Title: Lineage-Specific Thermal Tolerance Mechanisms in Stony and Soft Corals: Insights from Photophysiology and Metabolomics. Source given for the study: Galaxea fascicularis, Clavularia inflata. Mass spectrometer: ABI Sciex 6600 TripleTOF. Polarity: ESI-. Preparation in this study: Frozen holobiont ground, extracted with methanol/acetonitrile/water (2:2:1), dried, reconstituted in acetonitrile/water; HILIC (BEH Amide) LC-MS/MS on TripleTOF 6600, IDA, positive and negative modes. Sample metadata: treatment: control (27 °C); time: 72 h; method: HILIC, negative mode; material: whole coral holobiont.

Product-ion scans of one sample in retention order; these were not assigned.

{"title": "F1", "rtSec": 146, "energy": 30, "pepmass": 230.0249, "mz": [180.034,96.961,61.989], "intensity": [100,51,6]}

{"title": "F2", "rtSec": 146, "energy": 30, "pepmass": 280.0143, "mz": [96.960,59.015,94.977,61.990], "intensity": [100,23,15,12]}

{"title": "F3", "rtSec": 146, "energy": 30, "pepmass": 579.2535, "mz": [201.024,519.275], "intensity": [100,20]}

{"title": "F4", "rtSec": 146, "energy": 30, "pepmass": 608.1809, "mz": [532.173,168.033,242.067,564.202,230.021,572.383,563.203,531.202,532.119,506.175,422.970], "intensity": [100,56,36,19,13,9,9,9,7,7,4]}

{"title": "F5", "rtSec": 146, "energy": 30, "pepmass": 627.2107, "mz": [627.213,551.173,553.320,565.193,551.225,299.036,551.198,567.260], "intensity": [100,11,5,4,4,3,2,1]}

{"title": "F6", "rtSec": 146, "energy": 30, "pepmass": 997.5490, "mz": [997.553,937.558,937.584,436.279,61.988,994.362,683.345], "intensity": [100,3,3,2,2,2,1]}

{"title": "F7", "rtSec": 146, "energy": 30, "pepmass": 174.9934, "mz": [59.015,61.989], "intensity": [100,36]}

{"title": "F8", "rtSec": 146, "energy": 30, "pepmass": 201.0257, "mz": [59.015], "intensity": [100]}

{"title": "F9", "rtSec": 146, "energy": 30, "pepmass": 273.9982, "mz": [175.007,193.011,177.002,97.027,147.013,95.011,141.026], "intensity": [100,36,12,12,11,10,6]}

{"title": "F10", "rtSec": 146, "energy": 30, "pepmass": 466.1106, "mz": [395.255,125.025,377.241,89.022,266.270,405.274,179.046,358.108,97.027,78.960,112.042,61.989,113.027], "intensity": [100,70,59,45,41,40,40,38,37,31,29,16,11]}

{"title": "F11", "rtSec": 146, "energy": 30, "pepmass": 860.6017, "mz": [860.606,828.578,772.515,363.259,464.311,786.566,413.287,446.305,283.190], "intensity": [100,13,5,1,1,1,1,1,1]}

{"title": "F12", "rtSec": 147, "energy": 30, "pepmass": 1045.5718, "mz": [1045.572,985.576,862.624,699.367,397.132,860.609,656.333,379.129,707.356,327.230,700.377,673.343,862.590,673.359,87.009,861.616,727.366,708.364,681.365,302.222,675.341,657.339,301.217,681.327,302.211,655.327,161.045], "intensity": [100,15,6,3,3,3,3,2,2,2,2,1,1,1,1,1,1,1,1,1,1,1,1,1,1,1,1]}

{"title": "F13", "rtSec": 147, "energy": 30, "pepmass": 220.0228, "mz": [96.961,168.033,98.960,170.029,61.990,59.013,98.967,79.955], "intensity": [100,55,16,14,9,8,3,3]}

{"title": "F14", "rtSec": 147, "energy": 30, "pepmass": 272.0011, "mz": [175.005,147.012,193.018,141.023,113.026,69.036,169.989,145.002], "intensity": [100,18,16,10,7,4,4,3]}

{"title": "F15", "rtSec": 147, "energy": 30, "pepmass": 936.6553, "mz": [862.620,774.532,876.642,936.644,846.635,814.599,448.327,876.687,633.478,589.429,862.692,877.574,844.619,814.931,634.346,844.593,812.587,770.581,466.331,466.341,448.299,682.352,301.216], "intensity": [100,90,72,56,53,41,15,13,10,9,8,7,6,6,6,5,4,4,4,3,3,3,3]}

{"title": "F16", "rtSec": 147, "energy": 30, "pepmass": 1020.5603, "mz": [1020.560,61.989,960.581,397.126,683.355,276.201,658.342,656.341,682.366,1017.320,379.123,684.358,965.478,302.215,657.336,674.341,301.221,965.540,701.373,700.371,702.361,682.333,959.593,632.324,675.364,398.133], "intensity": [100,12,9,2,1,1,1,1,1,1,1,1,1,1,1,1,1,1,1,1,1,1,1,1,1,1]}

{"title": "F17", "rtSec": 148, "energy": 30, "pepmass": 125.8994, "mz": [42.000], "intensity": [100]}

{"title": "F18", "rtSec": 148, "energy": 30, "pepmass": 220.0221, "mz": [96.960,168.034,170.031,79.962,59.017,98.955,149.060], "intensity": [100,97,13,10,7,6,5]}

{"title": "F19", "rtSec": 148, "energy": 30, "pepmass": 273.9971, "mz": [175.008,147.016,177.003,193.014,141.018,144.995,89.006,126.987], "intensity": [100,22,15,12,11,9,7,6]}

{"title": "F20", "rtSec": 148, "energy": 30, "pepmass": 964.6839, "mz": [802.554,904.659,781.531,890.668,890.634,874.625,874.663,842.652,842.620,842.554,802.645,347.255,874.686], "intensity": [100,99,69,53,49,49,45,34,31,27,20,18,10]}

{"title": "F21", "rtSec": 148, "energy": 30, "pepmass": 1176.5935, "mz": [993.531,218.026,168.031], "intensity": [100,20,5]}

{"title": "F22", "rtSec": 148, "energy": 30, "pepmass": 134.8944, "mz": [99.926], "intensity": [100]}

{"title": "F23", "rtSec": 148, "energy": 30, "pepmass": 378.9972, "mz": [59.016,136.948,168.033], "intensity": [100,85,19]}

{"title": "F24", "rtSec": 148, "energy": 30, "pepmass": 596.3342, "mz": [327.229,546.344,522.384,501.294,283.237,218.026,168.034,230.028,218.111,522.327,560.324,229.190], "intensity": [100,66,21,14,13,13,12,8,7,6,5,3]}

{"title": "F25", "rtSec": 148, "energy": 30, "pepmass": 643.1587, "mz": [531.166,643.165,607.182,563.188,503.173,535.212], "intensity": [100,64,45,12,7,3]}

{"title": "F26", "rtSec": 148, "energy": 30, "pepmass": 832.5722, "mz": [832.577,800.544,744.486,782.540,780.588,782.603,363.259,436.286,602.414,418.272,325.202,413.291,758.582], "intensity": [100,18,7,5,2,1,1,1,1,1,1,1,1]}

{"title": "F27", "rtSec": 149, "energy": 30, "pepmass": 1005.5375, "mz": [1005.541,959.572,667.324,969.541,958.560,681.336,275.204], "intensity": [100,2,1,1,1,1,1]}

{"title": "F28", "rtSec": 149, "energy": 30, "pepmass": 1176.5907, "mz": [993.530,218.026,957.560,168.032,220.022,655.342,681.346], "intensity": [100,18,8,7,6,4,3]}

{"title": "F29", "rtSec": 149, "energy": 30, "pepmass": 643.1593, "mz": [531.169,643.154,607.190,563.189], "intensity": [100,84,55,8]}

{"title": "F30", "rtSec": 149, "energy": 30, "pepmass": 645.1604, "mz": [645.163,531.166,533.168,607.185,609.185,462.295,532.172,575.153,565.192,505.194,643.097,643.158,503.176,563.199,535.202,609.212], "intensity": [100,70,55,31,30,9,6,6,6,4,4,4,4,3,3,3]}

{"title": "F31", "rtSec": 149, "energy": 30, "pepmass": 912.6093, "mz": [862.620,912.609,828.613,830.597,743.529], "intensity": [100,44,12,7,5]}

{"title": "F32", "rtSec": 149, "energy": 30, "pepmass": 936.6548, "mz": [862.616,774.530,876.630,846.625,936.647,814.591,448.309,814.612,876.722,862.560,397.140,633.469,466.335,222.052,682.363,672.423,785.497,301.224,830.601,774.585], "intensity": [100,77,67,52,20,19,11,10,8,8,8,8,8,6,5,5,4,4,4,3]}

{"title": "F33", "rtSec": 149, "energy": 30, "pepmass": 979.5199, "mz": [979.523,862.604,275.205,936.631,862.648,673.359,379.110,943.509,876.654,667.353], "intensity": [100,1,1,1,1,1,1,1,1,1]}

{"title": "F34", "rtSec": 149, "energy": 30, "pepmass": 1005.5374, "mz": [1005.541,993.541], "intensity": [100,74]}

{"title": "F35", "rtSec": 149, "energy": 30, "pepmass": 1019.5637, "mz": [1019.558,959.566,681.349,683.362,983.572,656.337,397.138,379.126,657.344,701.369,301.217,302.220,673.343,682.357,398.137,675.358,699.360,1005.545], "intensity": [100,7,1,1,1,1,1,1,1,1,1,1,1,1,1,1,1,1]}

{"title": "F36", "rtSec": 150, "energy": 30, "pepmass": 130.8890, "mz": [130.889], "intensity": [100]}

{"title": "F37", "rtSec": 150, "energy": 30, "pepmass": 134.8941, "mz": [99.926,134.897], "intensity": [100,29]}

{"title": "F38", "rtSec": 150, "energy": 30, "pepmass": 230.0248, "mz": [180.034,96.958,130.086,71.050], "intensity": [100,93,4,4]}

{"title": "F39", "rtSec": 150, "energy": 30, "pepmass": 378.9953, "mz": [140.954,123.082,59.018,187.079], "intensity": [100,27,23,8]}

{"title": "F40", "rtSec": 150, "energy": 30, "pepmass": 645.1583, "mz": [645.161,531.164,533.163,609.181,607.188,563.200,535.194,565.188,505.169,503.179,506.182], "intensity": [100,53,39,21,20,4,4,3,3,2,2]}

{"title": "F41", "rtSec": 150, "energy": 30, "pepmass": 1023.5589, "mz": [993.538,1023.569], "intensity": [100,60]}

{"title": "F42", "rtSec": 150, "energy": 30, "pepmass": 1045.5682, "mz": [1045.571,985.593,862.619,1023.520,1023.564,1023.611,1009.599,985.610,397.128,707.384,683.359,699.356], "intensity": [100,2,1,1,1,1,1,1,1,1,1,1]}

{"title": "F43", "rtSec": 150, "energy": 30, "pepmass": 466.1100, "mz": [125.023,97.028,179.055,405.270,196.033,112.039,305.083,140.008,89.025,78.956,79.021,79.013], "intensity": [100,58,33,29,24,23,18,12,12,12,10,7]}

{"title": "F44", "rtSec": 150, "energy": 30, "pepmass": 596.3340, "mz": [327.231,546.342,283.243,522.381,218.102], "intensity": [100,62,19,8,7]}

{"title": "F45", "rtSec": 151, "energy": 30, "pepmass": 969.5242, "mz": [969.525,967.524], "intensity": [100,2]}

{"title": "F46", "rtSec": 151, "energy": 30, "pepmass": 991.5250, "mz": [991.519,931.542,655.333,699.359,397.133,673.347,969.531,275.199,379.124], "intensity": [100,3,3,2,2,1,1,1,1]}

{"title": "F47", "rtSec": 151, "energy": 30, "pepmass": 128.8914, "mz": [128.894], "intensity": [100]}

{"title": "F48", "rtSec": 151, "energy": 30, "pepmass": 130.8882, "mz": [130.887], "intensity": [100]}

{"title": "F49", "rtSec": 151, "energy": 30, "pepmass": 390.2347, "mz": [354.241,390.229,225.154,233.166,164.074,242.189,148.863,130.087,147.039,146.861], "intensity": [100,42,40,32,20,17,13,12,6,6]}

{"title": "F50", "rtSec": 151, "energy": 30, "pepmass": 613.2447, "mz": [555.279,613.240,535.297], "intensity": [100,30,14]}

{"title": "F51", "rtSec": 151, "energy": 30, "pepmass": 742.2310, "mz": [134.047,607.176,531.159,531.186,563.208,692.483,692.449], "intensity": [100,56,35,12,7,6,4]}
